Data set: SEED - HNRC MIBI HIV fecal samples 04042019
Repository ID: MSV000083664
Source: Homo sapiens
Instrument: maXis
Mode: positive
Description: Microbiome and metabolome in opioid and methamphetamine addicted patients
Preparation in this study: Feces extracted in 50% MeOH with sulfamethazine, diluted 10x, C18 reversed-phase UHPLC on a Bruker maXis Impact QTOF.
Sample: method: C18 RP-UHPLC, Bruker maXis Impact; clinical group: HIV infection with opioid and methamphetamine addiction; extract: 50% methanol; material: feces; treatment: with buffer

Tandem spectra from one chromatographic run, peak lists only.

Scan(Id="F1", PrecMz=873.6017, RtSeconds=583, mzs=np.array([873.602, 331.209, 447.296, 563.377, 175.136, 186.127, 157.104, 621.410, 587.507, 737.502, 117.094, 869.748, 448.306, 795.551, 505.348, 871.963]), intensities=np.array([100, 1, 1, 1, 1, 1, 1, 1, 1, 1, 1, 1, 1, 1, 1, 1]))

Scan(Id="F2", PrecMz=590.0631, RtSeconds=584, mzs=np.array([590.065, 587.549, 588.553, 587.461, 95.086, 184.892, 159.117, 137.134, 301.153, 163.151, 571.470, 588.469, 142.934, 284.814]), intensities=np.array([100, 86, 40, 5, 4, 4, 4, 2, 2, 2, 2, 2, 2, 2]))

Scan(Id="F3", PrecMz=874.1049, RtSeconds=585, mzs=np.array([874.103, 389.254, 872.593, 429.331, 117.093, 621.418, 505.330, 870.746, 737.502, 563.368, 708.510]), intensities=np.array([100, 2, 2, 1, 1, 1, 1, 1, 1, 1, 1]))

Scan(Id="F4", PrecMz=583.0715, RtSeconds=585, mzs=np.array([581.367, 438.290, 409.265, 447.297, 142.939, 438.790, 389.247, 282.280, 505.336, 554.878, 467.315, 467.817, 175.136, 313.193, 390.258, 429.289, 563.375]), intensities=np.array([100, 18, 17, 16, 12, 7, 7, 6, 6, 6, 5, 5, 5, 5, 5, 4, 4]))

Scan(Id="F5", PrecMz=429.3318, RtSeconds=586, mzs=np.array([429.332, 165.093, 191.106, 427.302, 187.111, 205.125, 426.370, 177.091, 175.114, 233.153, 95.087, 149.097]), intensities=np.array([100, 10, 5, 3, 2, 2, 2, 2, 2, 2, 2, 2]))

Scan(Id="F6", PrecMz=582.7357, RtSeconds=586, mzs=np.array([447.295, 496.334, 409.769, 282.277, 429.328, 351.224, 142.941, 409.267, 389.251, 438.287, 175.134, 371.236, 558.028, 525.349, 430.345, 438.785, 380.249, 564.378]), intensities=np.array([100, 43, 43, 41, 39, 36, 35, 34, 33, 28, 27, 26, 25, 25, 22, 21, 20, 20]))

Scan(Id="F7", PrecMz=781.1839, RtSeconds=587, mzs=np.array([781.183, 429.332, 355.070, 356.070, 371.098, 359.029, 223.067, 357.071, 611.466, 431.090, 341.019, 373.091, 778.549, 427.321, 375.090, 361.024, 150.047, 286.012]), intensities=np.array([100, 13, 11, 9, 9, 8, 8, 8, 8, 6, 5, 5, 5, 5, 5, 4, 4, 4]))

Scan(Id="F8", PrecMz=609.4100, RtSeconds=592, mzs=np.array([609.411, 164.923, 563.377, 355.074, 429.331, 381.302]), intensities=np.array([100, 4, 3, 3, 2, 2]))

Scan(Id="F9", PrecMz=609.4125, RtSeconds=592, mzs=np.array([609.411, 607.486, 409.270, 447.301, 389.253, 138.908, 429.335]), intensities=np.array([100, 2, 1, 1, 1, 1, 1]))

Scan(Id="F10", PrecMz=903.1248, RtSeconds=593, mzs=np.array([903.124, 117.093, 734.520, 564.498, 679.453, 735.543, 795.552, 505.332, 604.542, 680.451, 901.615, 622.418, 389.249, 447.287]), intensities=np.array([100, 1, 1, 1, 1, 1, 1, 1, 1, 1, 1, 1, 1, 1]))

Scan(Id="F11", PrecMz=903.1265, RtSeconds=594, mzs=np.array([903.124, 734.534, 679.459, 901.618, 505.342, 117.090, 447.292, 175.133, 796.553, 233.173, 244.163, 900.727, 622.415, 735.534, 621.418, 680.459, 429.338]), intensities=np.array([100, 2, 2, 1, 1, 1, 1, 1, 1, 1, 1, 1, 1, 1, 1, 1, 1]))

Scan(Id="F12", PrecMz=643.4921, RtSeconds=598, mzs=np.array([643.491, 641.469, 576.499, 184.889, 585.429, 578.518, 349.236, 145.062, 294.246, 640.454, 387.239]), intensities=np.array([100, 14, 10, 6, 5, 4, 4, 4, 3, 3, 3]))

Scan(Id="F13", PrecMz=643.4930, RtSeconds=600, mzs=np.array([643.490, 641.477, 578.512, 584.428, 184.889, 576.493, 349.232, 585.422]), intensities=np.array([100, 15, 12, 7, 5, 4, 4, 3]))

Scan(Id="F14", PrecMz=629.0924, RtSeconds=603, mzs=np.array([629.093, 626.398, 627.492, 626.487, 627.402, 625.386, 443.351, 625.483, 389.253, 157.104, 576.490, 223.065, 371.238, 409.265, 158.968, 184.894, 563.366, 333.235]), intensities=np.array([100, 6, 4, 3, 2, 2, 2, 2, 2, 2, 1, 1, 1, 1, 1, 1, 1, 1]))

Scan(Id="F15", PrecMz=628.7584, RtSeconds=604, mzs=np.array([628.758, 625.396, 626.482, 625.481, 626.398, 447.294, 409.265, 443.347, 438.290, 117.092, 389.248, 505.338, 621.426, 467.306, 331.219, 563.378, 351.728, 299.061]), intensities=np.array([100, 8, 7, 6, 5, 1, 1, 1, 1, 1, 1, 1, 1, 1, 1, 1, 1, 1]))

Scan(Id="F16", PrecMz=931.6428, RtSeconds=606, mzs=np.array([931.642, 447.299, 578.507, 563.375, 157.104, 273.185, 621.422, 699.484, 117.091, 579.514, 737.496, 853.594, 911.667, 215.150, 738.502, 505.323, 679.460, 795.524]), intensities=np.array([100, 1, 1, 1, 1, 1, 1, 1, 1, 1, 1, 1, 1, 1, 1, 1, 1, 1]))

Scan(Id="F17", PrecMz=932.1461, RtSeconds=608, mzs=np.array([932.144, 578.516, 621.416, 505.328, 795.538, 117.092, 737.492, 175.136, 313.197, 837.625, 579.523]), intensities=np.array([100, 1, 1, 1, 1, 1, 1, 1, 1, 1, 1]))

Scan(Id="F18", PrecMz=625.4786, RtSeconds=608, mzs=np.array([622.029, 623.032, 540.006, 625.481, 477.989, 558.016, 475.992, 623.463, 393.970, 455.987, 541.007]), intensities=np.array([100, 27, 12, 9, 5, 4, 3, 3, 3, 2, 2]))

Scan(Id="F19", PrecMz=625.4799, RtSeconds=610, mzs=np.array([622.029, 623.032, 540.008, 625.480, 477.991, 558.019, 393.971, 541.009, 413.978, 623.465, 455.986]), intensities=np.array([100, 24, 12, 10, 6, 4, 3, 2, 2, 2, 2]))

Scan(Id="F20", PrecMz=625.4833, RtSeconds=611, mzs=np.array([622.029, 623.033, 540.006, 625.481, 558.017, 477.989, 393.972, 623.462, 475.994, 541.010, 455.989, 413.979]), intensities=np.array([100, 27, 13, 12, 5, 5, 5, 4, 4, 3, 3, 3]))

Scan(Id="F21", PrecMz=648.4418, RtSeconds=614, mzs=np.array([648.440, 645.507, 590.512, 646.507, 591.516, 578.515, 447.290, 496.329, 505.327, 409.262, 389.253, 579.518, 621.414, 351.257, 438.291, 592.520, 467.813, 496.830]), intensities=np.array([100, 11, 5, 5, 2, 1, 1, 1, 1, 1, 1, 1, 1, 1, 1, 1, 1, 1]))

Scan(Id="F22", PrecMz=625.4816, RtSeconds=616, mzs=np.array([622.029, 625.481, 623.032, 540.006, 477.991, 623.464, 558.017, 475.996, 261.146, 541.011, 393.974, 455.988, 332.233]), intensities=np.array([100, 28, 28, 15, 6, 5, 4, 3, 3, 3, 3, 3, 2]))

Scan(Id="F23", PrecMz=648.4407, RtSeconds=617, mzs=np.array([648.440, 645.508, 646.511, 592.528, 590.514, 593.532, 591.516, 447.296, 409.268, 505.340, 467.311, 496.327, 563.373, 389.245, 457.365, 409.766, 438.285, 331.209]), intensities=np.array([100, 11, 5, 5, 4, 1, 1, 1, 1, 1, 1, 1, 1, 1, 1, 1, 1, 1]))

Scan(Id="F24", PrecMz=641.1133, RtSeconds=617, mzs=np.array([467.307, 438.286, 409.268, 380.247, 447.292, 467.811, 389.252, 496.329, 409.770, 505.335, 438.796, 342.221, 448.300, 117.094, 525.347, 380.745, 496.832, 331.210]), intensities=np.array([100, 95, 76, 65, 63, 47, 46, 45, 41, 39, 33, 32, 32, 32, 30, 27, 27, 27]))

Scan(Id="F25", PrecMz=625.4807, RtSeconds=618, mzs=np.array([622.029, 625.481, 623.033, 540.006, 623.466, 261.147, 477.991, 558.017, 455.987, 475.996, 541.005, 413.975, 393.972, 415.973, 332.233, 331.955]), intensities=np.array([100, 42, 29, 13, 8, 5, 5, 5, 4, 3, 3, 3, 3, 2, 2, 2]))

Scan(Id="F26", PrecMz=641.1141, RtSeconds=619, mzs=np.array([438.288, 409.265, 467.310, 496.328, 380.247, 409.770, 389.252, 447.297, 505.333, 117.092, 496.829, 525.353, 313.199, 438.790, 638.093, 467.811, 351.226, 342.222]), intensities=np.array([100, 92, 90, 76, 73, 68, 67, 65, 57, 53, 49, 48, 44, 42, 39, 34, 31, 30]))

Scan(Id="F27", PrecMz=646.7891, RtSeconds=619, mzs=np.array([592.526, 590.512, 644.495, 591.513, 643.486, 593.532, 467.311, 447.301, 505.329, 331.204, 563.378, 380.243, 621.417, 233.180, 349.237, 389.248, 457.362, 115.075]), intensities=np.array([100, 72, 39, 39, 37, 22, 20, 19, 18, 14, 13, 13, 13, 12, 11, 11, 9, 9]))

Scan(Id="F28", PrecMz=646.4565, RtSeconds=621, mzs=np.array([592.529, 643.489, 644.492, 593.526, 590.509, 349.235, 467.310, 563.369, 438.792, 591.518, 409.272, 380.254, 447.301, 380.746, 643.106, 389.256, 615.432, 505.334]), intensities=np.array([100, 28, 18, 16, 10, 7, 7, 6, 5, 5, 5, 4, 4, 4, 4, 4, 4, 4]))

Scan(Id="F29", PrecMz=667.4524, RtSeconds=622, mzs=np.array([667.452, 612.461, 648.108, 648.441, 389.248, 409.264, 648.772, 380.240, 621.423, 505.338, 548.498, 117.093, 322.274, 308.254, 563.371]), intensities=np.array([100, 5, 3, 2, 2, 2, 2, 2, 1, 1, 1, 1, 1, 1, 1]))

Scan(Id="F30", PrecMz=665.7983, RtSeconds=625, mzs=np.array([389.254, 621.414, 447.290, 663.467, 548.509, 648.435, 117.092, 612.455, 409.771, 409.264, 594.535, 448.294, 233.177, 331.217, 505.329, 380.244, 390.251, 438.791]), intensities=np.array([100, 82, 79, 75, 74, 68, 64, 59, 54, 54, 54, 53, 52, 51, 43, 42, 42, 42]))

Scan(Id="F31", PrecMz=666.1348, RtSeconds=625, mzs=np.array([548.501, 447.289, 389.250, 438.289, 351.222, 380.246, 621.413, 648.107, 525.357, 549.505, 409.775, 467.318, 409.265, 663.445, 186.125, 216.926, 467.812, 313.198]), intensities=np.array([100, 73, 66, 61, 54, 50, 45, 44, 42, 42, 42, 41, 40, 40, 40, 38, 35, 35]))

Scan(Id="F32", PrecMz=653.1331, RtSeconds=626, mzs=np.array([592.526, 593.530, 617.450, 324.204, 594.524, 615.444, 108.087, 157.124, 137.107, 618.457, 563.376, 99.082, 389.250, 166.129, 117.091, 331.211, 115.077, 195.150]), intensities=np.array([100, 80, 38, 19, 17, 16, 16, 16, 13, 12, 11, 11, 11, 10, 10, 10, 10, 8]))

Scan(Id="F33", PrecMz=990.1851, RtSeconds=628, mzs=np.array([990.187, 186.125, 117.092, 175.128]), intensities=np.array([100, 2, 2, 1]))

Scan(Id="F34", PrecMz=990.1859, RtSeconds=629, mzs=np.array([990.187, 795.539, 99.081, 621.418, 740.514, 87.047]), intensities=np.array([100, 1, 1, 1, 1, 1]))

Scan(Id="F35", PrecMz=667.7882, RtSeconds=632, mzs=np.array([667.788, 117.092, 438.287, 563.385, 409.264, 380.245, 467.311, 548.502, 621.422, 313.200, 496.833]), intensities=np.array([100, 1, 1, 1, 1, 1, 1, 1, 1, 1, 1]))

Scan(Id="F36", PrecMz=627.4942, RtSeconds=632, mzs=np.array([625.480, 627.496, 625.392, 624.033, 355.072, 624.472, 548.501, 332.234, 625.051]), intensities=np.array([100, 87, 64, 9, 4, 3, 2, 2, 2]))

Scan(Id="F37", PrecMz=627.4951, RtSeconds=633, mzs=np.array([627.495, 625.479, 625.395, 624.035, 355.075, 333.237, 625.042, 332.231, 331.217, 560.498]), intensities=np.array([100, 70, 47, 8, 3, 2, 2, 2, 2, 1]))

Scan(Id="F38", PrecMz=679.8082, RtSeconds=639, mzs=np.array([467.307, 438.289, 409.267, 380.246, 496.330, 447.294, 467.811, 409.765, 438.793, 525.851, 175.134, 496.831, 389.250, 117.093, 313.197, 380.750, 505.336, 525.353]), intensities=np.array([100, 98, 84, 79, 72, 72, 56, 51, 51, 48, 44, 41, 39, 36, 36, 34, 33, 32]))

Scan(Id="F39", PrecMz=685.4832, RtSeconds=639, mzs=np.array([409.266, 467.306, 447.293, 563.375, 621.423, 438.285, 679.455, 525.357, 496.332, 505.331, 682.189, 117.092, 389.254, 409.772, 371.243, 380.246, 438.790, 467.808]), intensities=np.array([100, 96, 90, 74, 72, 72, 67, 64, 62, 54, 51, 51, 51, 49, 41, 39, 39, 37]))

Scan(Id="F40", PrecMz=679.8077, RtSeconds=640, mzs=np.array([409.267, 438.289, 467.308, 447.292, 380.246, 496.327, 438.790, 389.252, 525.349, 409.769, 467.814, 554.371, 117.092, 496.832, 505.337, 313.200, 175.134, 351.225]), intensities=np.array([100, 93, 86, 80, 78, 63, 59, 51, 51, 45, 40, 40, 39, 38, 38, 36, 32, 32]))

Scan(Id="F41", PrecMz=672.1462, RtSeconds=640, mzs=np.array([669.416, 606.539, 670.422, 607.543, 117.091, 505.337, 621.419, 186.124, 108.087, 233.172, 175.134, 447.295, 216.924, 389.256, 115.076, 157.121, 429.285, 80.949]), intensities=np.array([100, 51, 34, 17, 12, 11, 11, 10, 10, 10, 10, 9, 9, 8, 5, 5, 5, 5]))

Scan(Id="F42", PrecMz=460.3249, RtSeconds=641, mzs=np.array([460.324, 194.030, 90.975, 195.034, 184.888]), intensities=np.array([100, 13, 6, 4, 4]))

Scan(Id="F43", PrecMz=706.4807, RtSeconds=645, mzs=np.array([706.482, 686.800, 687.139, 687.476, 687.803, 688.136, 447.292, 216.920, 562.508, 467.305, 554.378, 704.515]), intensities=np.array([100, 23, 16, 12, 5, 3, 2, 2, 1, 1, 1, 1]))

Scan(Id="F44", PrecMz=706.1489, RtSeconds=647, mzs=np.array([706.148, 687.136, 686.807, 687.812, 687.472, 496.330, 505.349, 447.295, 351.226, 409.272, 621.418, 703.220, 704.461, 703.504, 704.227, 87.045, 216.924, 313.194]), intensities=np.array([100, 4, 4, 2, 1, 1, 1, 1, 1, 1, 1, 1, 1, 1, 1, 1, 1, 1]))

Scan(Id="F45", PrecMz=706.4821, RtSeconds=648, mzs=np.array([706.483, 687.136, 686.795, 438.286, 389.250, 467.311, 447.286, 409.269, 380.245, 525.351, 554.371, 505.337, 687.465, 675.491, 496.318, 703.513, 621.417, 467.810]), intensities=np.array([100, 2, 2, 1, 1, 1, 1, 1, 1, 1, 1, 1, 1, 1, 1, 1, 1, 1]))

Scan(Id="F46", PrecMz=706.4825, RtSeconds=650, mzs=np.array([706.482, 467.307, 438.283, 447.290, 409.262, 679.465, 687.137, 380.247, 496.328, 686.807, 389.253]), intensities=np.array([100, 1, 1, 1, 1, 1, 1, 1, 1, 1, 1]))

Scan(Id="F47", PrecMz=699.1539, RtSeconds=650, mzs=np.array([467.309, 409.266, 438.287, 380.246, 525.351, 496.332, 438.790, 389.249, 467.808, 554.372, 447.292, 409.766, 313.197, 351.224, 186.125, 175.134, 233.174, 583.392]), intensities=np.array([100, 83, 79, 59, 54, 50, 42, 37, 37, 35, 33, 33, 28, 25, 25, 25, 22, 22]))

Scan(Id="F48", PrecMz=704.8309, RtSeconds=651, mzs=np.array([702.512, 447.293, 409.267, 467.307, 389.253, 701.514, 525.348, 621.418, 438.286, 496.333, 380.250, 679.459, 419.253, 505.336, 686.801, 186.125, 687.139, 563.378]), intensities=np.array([100, 65, 63, 63, 63, 63, 61, 50, 46, 42, 40, 34, 31, 31, 29, 28, 28, 28]))

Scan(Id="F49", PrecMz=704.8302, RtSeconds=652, mzs=np.array([701.508, 438.287, 467.306, 702.509, 409.267, 447.292, 438.788, 380.248, 554.372, 505.333, 496.326, 496.837, 583.384, 313.206, 525.349, 419.256, 467.805, 621.419]), intensities=np.array([100, 86, 67, 55, 47, 47, 45, 36, 36, 34, 34, 32, 32, 30, 28, 27, 27, 27]))

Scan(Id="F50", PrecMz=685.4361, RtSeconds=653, mzs=np.array([685.435]), intensities=np.array([100]))

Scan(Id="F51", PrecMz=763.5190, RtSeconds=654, mzs=np.array([101.072, 706.479, 706.146, 706.818, 707.152, 701.505, 702.507, 707.496, 761.544, 760.552, 707.815, 188.190, 102.074, 216.925, 760.488, 420.262, 98.074, 419.249]), intensities=np.array([100, 77, 72, 38, 26, 19, 15, 8, 6, 6, 6, 5, 4, 4, 4, 3, 3, 3]))

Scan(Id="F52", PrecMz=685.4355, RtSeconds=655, mzs=np.array([685.435, 685.699]), intensities=np.array([100, 1]))

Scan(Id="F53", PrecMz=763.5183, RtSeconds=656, mzs=np.array([101.072, 706.481, 706.149, 706.817, 707.150, 701.503, 707.480, 760.551, 702.515, 102.076, 226.956, 707.830, 761.544, 703.507, 722.218, 216.925]), intensities=np.array([100, 95, 89, 68, 38, 18, 13, 8, 8, 8, 6, 6, 5, 5, 5, 4]))

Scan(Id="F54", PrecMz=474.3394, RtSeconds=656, mzs=np.array([474.340, 208.044, 209.050, 210.049]), intensities=np.array([100, 14, 6, 1]))

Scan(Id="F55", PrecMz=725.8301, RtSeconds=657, mzs=np.array([685.435, 686.438, 725.829, 706.147, 706.482, 687.441, 706.816, 707.152]), intensities=np.array([100, 46, 23, 16, 16, 11, 8, 3]))

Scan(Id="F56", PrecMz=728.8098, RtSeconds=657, mzs=np.array([685.435, 686.438, 725.829, 706.482, 726.163, 706.145, 725.495, 706.817, 726.497, 687.438, 707.153, 707.479, 726.837]), intensities=np.array([100, 47, 28, 22, 18, 17, 15, 15, 11, 11, 7, 3, 3]))

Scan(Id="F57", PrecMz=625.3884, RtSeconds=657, mzs=np.array([622.027, 623.033, 625.391, 540.003, 477.990, 558.018, 541.011, 475.991, 393.971, 455.981]), intensities=np.array([100, 23, 19, 13, 7, 6, 4, 3, 3, 2]))

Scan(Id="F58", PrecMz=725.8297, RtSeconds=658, mzs=np.array([685.436, 725.829, 686.439, 706.150, 706.481, 687.443, 706.822, 707.151, 722.228]), intensities=np.array([100, 53, 45, 15, 12, 10, 8, 4, 2]))

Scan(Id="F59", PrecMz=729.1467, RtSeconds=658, mzs=np.array([685.435, 725.829, 686.440, 726.164, 725.496, 726.499, 706.149, 706.484, 687.442, 706.816, 726.832, 707.149, 707.490, 688.442, 727.173]), intensities=np.array([100, 55, 54, 51, 33, 27, 25, 25, 15, 13, 9, 6, 4, 3, 2]))

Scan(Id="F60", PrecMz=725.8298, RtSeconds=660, mzs=np.array([725.829, 685.437, 686.440, 706.146, 706.479, 706.818, 687.440, 467.308, 722.230, 409.269, 707.155, 722.479, 287.195, 226.951, 438.289, 554.375, 554.871, 609.498]), intensities=np.array([100, 20, 8, 7, 7, 5, 2, 1, 1, 1, 1, 1, 1, 1, 1, 1, 1, 1]))

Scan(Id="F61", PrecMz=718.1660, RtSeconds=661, mzs=np.array([716.518, 460.282, 409.266, 438.285, 467.305, 380.250, 525.345, 496.328, 496.831, 447.290, 438.783, 461.283, 467.813, 525.849, 714.452, 226.949, 612.417, 715.821]), intensities=np.array([100, 19, 12, 11, 11, 10, 8, 8, 8, 7, 6, 6, 6, 6, 5, 4, 4, 4]))

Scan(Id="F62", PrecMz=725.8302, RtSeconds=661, mzs=np.array([725.830, 685.435, 706.486, 686.450, 706.146, 706.816, 722.226, 438.291, 679.460, 722.730, 467.312, 505.339, 496.328, 380.250, 621.416, 389.248, 447.295, 496.829]), intensities=np.array([100, 4, 2, 2, 2, 2, 1, 1, 1, 1, 1, 1, 1, 1, 1, 1, 1, 1]))

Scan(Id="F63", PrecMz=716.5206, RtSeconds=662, mzs=np.array([716.519, 713.442, 460.279, 380.244, 438.289, 467.310, 714.447, 496.332, 525.352, 409.265, 389.250, 447.295, 467.814, 438.791, 186.125, 505.338, 496.835, 554.374]), intensities=np.array([100, 42, 28, 26, 25, 25, 24, 20, 19, 18, 17, 16, 13, 12, 11, 10, 10, 10]))

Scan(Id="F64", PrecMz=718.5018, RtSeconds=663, mzs=np.array([716.519, 467.309, 460.279, 438.287, 380.246, 525.352, 409.268, 389.249, 467.810, 496.328, 505.333, 447.292, 117.091, 409.770, 438.787, 496.831, 563.379, 487.330]), intensities=np.array([100, 35, 32, 31, 28, 24, 23, 23, 21, 20, 18, 17, 14, 14, 13, 13, 11, 11]))

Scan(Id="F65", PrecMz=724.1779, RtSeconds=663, mzs=np.array([685.433, 525.354, 686.443, 496.329, 117.093, 706.483, 722.225, 467.310, 409.265, 721.970, 621.420, 287.195, 722.481, 380.246, 438.287, 525.852, 706.149, 505.329]), intensities=np.array([100, 49, 47, 43, 33, 32, 31, 30, 29, 27, 26, 25, 25, 24, 22, 22, 20, 20]))

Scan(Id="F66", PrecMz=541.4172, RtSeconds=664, mzs=np.array([287.197, 541.420, 288.199, 538.344, 299.196, 283.281, 539.347, 158.966]), intensities=np.array([100, 72, 22, 20, 11, 7, 5, 4]))

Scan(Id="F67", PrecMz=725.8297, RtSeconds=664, mzs=np.array([725.830, 380.247, 467.305, 685.437, 409.272, 679.465, 496.330, 686.438, 722.474, 496.834, 525.350, 447.297]), intensities=np.array([100, 1, 1, 1, 1, 1, 1, 1, 1, 1, 1, 1]))

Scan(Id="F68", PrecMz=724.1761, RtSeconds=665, mzs=np.array([685.430, 467.310, 438.284, 496.328, 722.479, 389.253, 438.792, 525.352, 686.440, 722.226, 447.288, 679.456, 721.254, 409.264, 380.251, 409.768, 621.416, 554.367]), intensities=np.array([100, 85, 60, 51, 50, 47, 42, 41, 40, 37, 35, 34, 32, 32, 27, 27, 24, 24]))

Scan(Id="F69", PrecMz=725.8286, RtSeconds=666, mzs=np.array([725.829, 467.307, 438.289, 409.268, 685.433, 447.293, 496.331, 389.252, 525.349, 679.453, 505.333, 380.244, 621.419, 351.225, 525.851]), intensities=np.array([100, 1, 1, 1, 1, 1, 1, 1, 1, 1, 1, 1, 1, 1, 1]))

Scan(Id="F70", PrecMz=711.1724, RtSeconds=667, mzs=np.array([576.533, 541.422, 117.094, 505.341, 389.248, 137.107, 708.154, 108.087, 175.133, 115.076, 233.176, 447.292, 185.115, 679.453, 277.216, 157.124, 542.424, 99.084]), intensities=np.array([100, 61, 41, 40, 38, 34, 32, 31, 31, 31, 29, 28, 26, 26, 22, 22, 22, 21]))

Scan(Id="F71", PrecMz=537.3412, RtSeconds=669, mzs=np.array([537.340, 287.196, 282.277, 299.308, 535.466, 256.263]), intensities=np.array([100, 19, 11, 4, 3, 3]))

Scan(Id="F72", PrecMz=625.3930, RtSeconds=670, mzs=np.array([622.028, 623.031, 625.391, 540.005, 477.990, 558.014, 475.995, 413.976]), intensities=np.array([100, 25, 23, 11, 5, 3, 3, 3]))

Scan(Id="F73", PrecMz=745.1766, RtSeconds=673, mzs=np.array([745.177, 725.828, 725.493, 726.164, 742.539, 726.493, 743.492, 743.533, 725.981, 380.255, 216.925, 158.964, 496.327, 727.169, 438.292, 525.348, 726.825, 226.943]), intensities=np.array([100, 13, 12, 8, 3, 2, 2, 2, 1, 1, 1, 1, 1, 1, 1, 1, 1, 1]))

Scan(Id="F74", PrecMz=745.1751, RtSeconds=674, mzs=np.array([745.177, 725.833, 725.494, 726.168, 726.501, 743.477, 447.296, 743.544, 554.373, 467.316, 380.246, 742.530, 743.235, 409.768, 612.909, 437.274, 371.260, 641.442]), intensities=np.array([100, 8, 6, 4, 2, 1, 1, 1, 1, 1, 1, 1, 1, 1, 1, 1, 1, 1]))
